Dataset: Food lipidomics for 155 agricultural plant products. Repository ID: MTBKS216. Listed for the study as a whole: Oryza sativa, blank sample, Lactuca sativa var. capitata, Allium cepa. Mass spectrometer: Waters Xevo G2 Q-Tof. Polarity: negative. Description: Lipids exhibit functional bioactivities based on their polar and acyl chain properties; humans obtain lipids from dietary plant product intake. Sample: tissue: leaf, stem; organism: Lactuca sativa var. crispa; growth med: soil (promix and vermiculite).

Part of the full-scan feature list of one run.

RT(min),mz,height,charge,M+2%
3.42,828.497,5.4e2,-,-
3.44,613.416,6.7e2,-,-
3.44,858.525,2.9e2,-,-
3.44,137.012,1.8e2,-,-
3.45,148.053,5.0e2,-,-
3.45,898.511,3.2e2,-,-
3.45,691.437,1.8e2,-,-
3.46,180.844,5.0e2,-,-
3.46,801.567,4.2e2,-,-
3.46,886.590,2.3e2,-,-
3.50,796.512,2.8e2,-,-
3.56,142.881,2.2e2,-,-
3.62,100.932,3.5e2,-,-
3.62,887.362,3.1e2,-,-
3.64,772.514,5.1e2,-,-
3.64,1523.037,4.7e2,-,-
3.67,670.452,2.2e2,-,-
3.73,485.284,2.8e2,-,-
3.76,158.975,5.1e2,-,-
3.80,812.503,3.8e2,-,-
3.83,1598.041,6.5e2,-,-
3.83,144.880,3.7e2,-,-
3.86,786.528,3.1e2,-,-
3.93,109.038,5.7e2,-,-
3.93,1469.044,5.3e2,-,-
3.95,313.079,4.8e2,-,-
3.95,279.229,2.9e2,-,-
3.95,695.470,2.9e2,-,-
3.95,123.059,2.2e2,-,-
3.98,840.570,6.3e2,-,-
3.98,1465.028,6.3e2,-,-
3.98,1494.053,3.7e2,-,-
3.98,837.542,3.6e2,-,-
4.02,767.533,5.8e2,-,-
4.02,804.580,2.9e2,-,-
4.10,428.632,1.6e2,-,-
4.12,1004.610,4.3e2,-,-
4.12,100.936,2.6e2,-,-
4.14,836.554,4.2e2,-,-
4.15,1556.105,4.8e2,-,-
